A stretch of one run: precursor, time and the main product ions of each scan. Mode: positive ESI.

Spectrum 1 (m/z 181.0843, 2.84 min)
Dominant [above 20% of base peak]: 181.083 | Intermediate [5-20%]: 99.941, 123.044, 154.981, 155.106, 157.015, 157.977, 159.954, 159.971, 166.056, 175.032

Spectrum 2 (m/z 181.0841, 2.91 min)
Dominant [above 20% of base peak]: 104.984, 105.036, 107.084, 145.103, 149.008, 159.963, 163.083, 163.108, 181.082 | Intermediate [5-20%]: 85.104, 163.155

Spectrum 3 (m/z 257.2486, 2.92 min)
Dominant [above 20% of base peak]: 117.090, 142.101, 163.076, 182.170, 183.180, 217.043, 220.204, 235.053, 247.091, 257.246 | Intermediate [5-20%]: 95.085, 205.199, 235.095, 238.219, 239.132, 248.096

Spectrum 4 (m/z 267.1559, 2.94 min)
Dominant [above 20% of base peak]: 197.011, 245.030, 267.155 | Intermediate [5-20%]: 85.067, 85.095, 105.033, 113.096, 125.097, 174.975, 198.974, 199.207, 211.078, 223.208, 228.038, 231.095, 244.983, 249.190, 249.211, 249.255, 251.209, 263.783, 265.141, 265.170 | Minor [below 5%]: 95.074

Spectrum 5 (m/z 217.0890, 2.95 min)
Dominant [above 20% of base peak]: 105.021, 111.117, 141.055, 172.947, 179.002, 195.034, 196.117, 196.995, 197.017, 215.024

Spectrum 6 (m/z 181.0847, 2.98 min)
Dominant [above 20% of base peak]: 82.040, 91.047, 95.087, 105.036, 159.956, 159.991

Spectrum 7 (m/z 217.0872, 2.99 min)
Dominant [above 20% of base peak]: 105.034, 125.056, 160.988, 178.927, 178.999, 183.086, 196.098, 196.995, 199.136, 201.140, 214.983, 215.019 | Intermediate [5-20%]: 106.092

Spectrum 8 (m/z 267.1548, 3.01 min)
Dominant [above 20% of base peak]: 111.095, 127.073, 167.149, 175.992, 179.102, 187.031, 197.013, 215.024, 242.980, 243.056, 245.013, 247.071, 249.126, 263.051, 263.113, 265.250 | Intermediate [5-20%]: 163.135, 195.108

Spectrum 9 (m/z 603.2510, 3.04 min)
Dominant [above 20% of base peak]: 261.109, 365.135, 366.142 | Intermediate [5-20%]: 262.114, 285.063, 337.086, 337.106, 337.191, 365.079, 372.191, 429.121, 445.133 | Minor [below 5%]: 212.130, 217.082, 263.096, 263.115, 273.106, 279.002, 291.125, 323.156, 338.197, 349.890, 357.212, 365.390, 367.147, 369.074, 391.046, 391.138, 408.099, 409.055, 409.068, 421.153, 429.238, 475.116, 569.182, 600.208

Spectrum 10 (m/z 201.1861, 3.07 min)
Dominant [above 20% of base peak]: 97.095, 98.108, 101.100, 116.958, 117.092, 137.097, 182.043

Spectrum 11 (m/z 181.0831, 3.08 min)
Dominant [above 20% of base peak]: 141.945, 181.085 | Intermediate [5-20%]: 105.035, 111.117, 116.010, 121.036, 159.961, 177.978 | Minor [below 5%]: 173.055

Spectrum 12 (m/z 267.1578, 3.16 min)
Dominant [above 20% of base peak]: 95.084, 96.038, 164.003, 169.950, 170.123, 175.003, 204.039, 209.203, 215.019, 218.008, 218.086, 225.146, 245.054, 249.140, 249.191, 263.033, 265.255

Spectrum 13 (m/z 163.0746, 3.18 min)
Dominant [above 20% of base peak]: 91.055, 105.009, 105.033, 105.067

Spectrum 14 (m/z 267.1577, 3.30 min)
Dominant [above 20% of base peak]: 267.155 | Intermediate [5-20%]: 84.080, 167.062, 173.031, 182.048, 185.136, 188.069, 197.013, 217.077, 220.083, 221.993, 223.178, 229.077, 245.012, 245.047, 249.040, 249.132, 265.141 | Minor [below 5%]: 205.189

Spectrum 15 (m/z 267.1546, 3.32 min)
Dominant [above 20% of base peak]: 245.049, 267.156 | Intermediate [5-20%]: 95.071, 151.132, 189.157, 211.055, 227.101, 233.098, 248.078, 250.183, 260.159, 263.011, 265.113

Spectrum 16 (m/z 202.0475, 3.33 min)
Dominant [above 20% of base peak]: 89.056, 202.051 | Intermediate [5-20%]: 136.116, 160.955, 178.998, 179.176, 181.143, 183.094, 184.128

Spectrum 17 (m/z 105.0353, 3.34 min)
Dominant [above 20% of base peak]: 105.034 | Intermediate [5-20%]: 87.012

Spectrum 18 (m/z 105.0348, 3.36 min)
Dominant [above 20% of base peak]: 105.035 | Intermediate [5-20%]: 103.053

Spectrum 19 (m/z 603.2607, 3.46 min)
Dominant [above 20% of base peak]: 337.105, 365.136, 366.139 | Intermediate [5-20%]: 197.003, 213.111, 261.107, 262.105, 287.138, 291.147, 313.084, 338.029, 339.226, 366.072, 367.129, 393.158, 405.008, 433.170, 481.173, 504.162, 510.953, 557.261 | Minor [below 5%]: 180.991, 238.014, 243.098, 253.023, 261.069, 325.176, 337.199, 357.230, 365.301, 409.060, 411.076, 414.177, 433.063, 539.119, 565.394

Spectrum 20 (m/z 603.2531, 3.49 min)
Dominant [above 20% of base peak]: 261.109, 365.135, 366.139 | Intermediate [5-20%]: 160.982, 231.058, 233.076, 337.100, 338.098, 339.218, 365.000, 365.051, 365.077, 366.095, 393.163, 411.073 | Minor [below 5%]: 188.952, 217.063, 252.158, 259.090, 262.091, 263.329, 291.127, 294.872, 307.136, 338.025, 345.186, 363.074, 367.137, 393.041, 395.125, 407.049, 409.056, 412.135, 424.453, 429.071, 439.188

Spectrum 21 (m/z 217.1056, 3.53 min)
Dominant [above 20% of base peak]: 93.004, 105.034, 160.977, 178.990, 199.109, 199.127, 215.013

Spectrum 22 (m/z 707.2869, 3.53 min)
Dominant [above 20% of base peak]: 365.138, 366.140 | Intermediate [5-20%]: 337.090, 366.113 | Minor [below 5%]: 95.076, 134.103, 243.094, 261.111, 293.054, 337.051, 337.181, 341.056, 357.229, 363.989, 365.020, 365.046, 365.265, 366.072, 367.087, 368.149, 381.128, 387.089, 409.073, 411.064, 421.112, 424.214, 425.104, 438.187, 455.305, 500.271, 544.096, 635.108, 693.454

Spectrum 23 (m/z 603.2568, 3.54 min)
Dominant [above 20% of base peak]: 337.106, 365.136, 366.149 | Intermediate [5-20%]: 105.072, 247.119, 261.099, 337.016, 339.228, 344.122, 365.053, 366.057, 366.108, 368.164, 391.054, 405.029, 407.050, 408.055, 408.987, 409.020, 449.196, 451.237, 501.239 | Minor [below 5%]: 175.947, 228.065, 232.957, 262.086, 338.111, 340.205, 366.190, 367.078, 377.125, 477.045, 559.370, 565.348, 567.332, 601.487

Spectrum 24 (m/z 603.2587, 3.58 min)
Dominant [above 20% of base peak]: 261.109, 365.135 | Intermediate [5-20%]: 110.093, 250.907, 261.052, 285.077, 304.034, 337.049, 337.114, 338.115, 366.144, 409.073, 412.057, 422.151, 431.072, 513.191, 564.166, 567.113 | Minor [below 5%]: 233.078, 256.054, 262.117, 269.115, 289.140, 293.096, 339.228, 358.171, 364.942, 365.426, 366.035, 367.154, 372.188, 409.939, 421.154, 525.954, 545.143, 601.128

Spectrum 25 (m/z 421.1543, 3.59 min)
Dominant [above 20% of base peak]: 180.988, 211.047, 229.073, 230.041, 233.062, 247.057, 247.091, 261.096, 265.146, 279.142, 290.014, 313.106, 331.211, 349.179, 367.179, 401.170, 403.026, 415.347 | Intermediate [5-20%]: 388.836

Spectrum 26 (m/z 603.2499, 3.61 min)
Dominant [above 20% of base peak]: 261.109, 365.137, 366.136 | Intermediate [5-20%]: 187.067, 207.110, 217.086, 221.056, 262.121, 301.060, 317.141, 337.104, 337.218, 365.041, 365.073, 367.148, 388.990, 399.027, 409.045, 410.041, 441.125, 459.085 | Minor [below 5%]: 233.059, 233.080, 269.132, 284.932, 291.144, 321.921, 343.137, 347.011, 373.161, 381.095, 390.935, 393.160, 445.230, 446.230, 567.248

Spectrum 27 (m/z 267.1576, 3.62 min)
Dominant [above 20% of base peak]: 95.090, 107.064, 115.073, 167.027, 178.973, 180.904, 206.065, 220.052, 229.076, 233.181, 243.070, 245.061, 249.158, 251.116, 265.250, 265.274

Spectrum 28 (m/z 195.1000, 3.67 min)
Dominant [above 20% of base peak]: 195.099 | Intermediate [5-20%]: 97.067, 97.098 | Minor [below 5%]: 152.955, 167.041, 169.092

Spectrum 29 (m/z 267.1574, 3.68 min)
Dominant [above 20% of base peak]: 245.048, 267.154 | Intermediate [5-20%]: 156.915, 163.105, 165.099, 167.098, 181.037, 182.006, 197.016, 204.011, 220.156, 221.113, 229.072, 233.069, 233.186, 233.224, 249.234, 263.030, 265.000, 265.080, 265.141, 265.236

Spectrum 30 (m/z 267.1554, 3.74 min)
Dominant [above 20% of base peak]: 108.995, 121.040, 123.113, 149.071, 162.994, 169.131, 196.999, 202.111, 205.186, 207.039, 207.105, 217.076, 217.135, 226.039, 227.032, 231.101, 245.052, 251.179, 251.230

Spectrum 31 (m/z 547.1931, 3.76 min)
Dominant [above 20% of base peak]: 337.103 | Intermediate [5-20%]: 233.080, 338.109 | Minor [below 5%]: 234.079, 339.114

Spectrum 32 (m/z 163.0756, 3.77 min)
Dominant [above 20% of base peak]: 105.024, 163.078 | Intermediate [5-20%]: 104.992

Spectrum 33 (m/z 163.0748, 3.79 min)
Dominant [above 20% of base peak]: 105.036, 163.078 | Intermediate [5-20%]: 105.011, 105.058, 122.100, 133.014, 144.109

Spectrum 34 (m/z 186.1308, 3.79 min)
Dominant [above 20% of base peak]: 85.065, 123.091, 127.071, 141.109, 145.107, 147.051, 163.109, 164.114, 167.156, 181.118, 186.132 | Intermediate [5-20%]: 110.106, 169.060, 180.980, 183.124

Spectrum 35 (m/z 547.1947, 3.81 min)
Dominant [above 20% of base peak]: 337.106 | Intermediate [5-20%]: 233.079, 338.109 | Minor [below 5%]: 339.103

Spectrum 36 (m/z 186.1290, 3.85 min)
Dominant [above 20% of base peak]: 163.116, 164.114, 181.132 | Intermediate [5-20%]: 95.014, 109.105, 145.103, 160.997, 165.037, 167.099, 168.107, 170.059, 181.058, 181.108, 181.949

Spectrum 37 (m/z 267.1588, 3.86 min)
Dominant [above 20% of base peak]: 109.091, 110.057, 111.114, 113.841, 138.094, 155.081, 161.065, 169.008, 182.946, 185.113, 191.104, 199.074, 202.992, 207.182, 223.194, 225.046, 233.080, 233.224, 240.998, 245.038, 247.076, 248.099, 249.014, 249.150, 251.210, 255.135, 265.239

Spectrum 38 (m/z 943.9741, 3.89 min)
Dominant [above 20% of base peak]: 943.975 | Intermediate [5-20%]: 190.132, 199.111, 233.062, 233.086, 255.027, 269.035, 295.088, 338.106, 339.161, 347.041, 349.156, 359.020, 365.125, 368.981, 380.180, 418.148, 437.130, 470.875, 500.847, 544.985, 554.012, 621.202, 626.959, 710.665, 766.198, 769.700, 776.364 | Minor [below 5%]: 303.046, 449.330, 623.854, 635.330, 796.076, 888.752

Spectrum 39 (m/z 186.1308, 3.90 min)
Dominant [above 20% of base peak]: 163.114, 173.107, 180.019, 181.094, 186.132 | Intermediate [5-20%]: 127.089, 145.137, 149.128, 164.110, 167.096, 181.121, 182.112

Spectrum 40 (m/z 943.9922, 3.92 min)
Dominant [above 20% of base peak]: 943.984 | Intermediate [5-20%]: 142.885, 201.128, 235.145, 282.940, 338.109, 340.105, 343.154, 346.183, 371.012, 391.142, 410.970, 437.092, 447.879, 449.214, 462.774, 475.093, 510.889, 515.049, 517.254, 526.017, 540.572, 607.862, 614.237, 630.208, 676.319, 705.226, 747.051, 782.145, 885.687 | Minor [below 5%]: 242.891, 396.180, 565.361, 647.975, 725.126, 904.357

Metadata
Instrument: maXis
Method: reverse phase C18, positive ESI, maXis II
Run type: blank
Project: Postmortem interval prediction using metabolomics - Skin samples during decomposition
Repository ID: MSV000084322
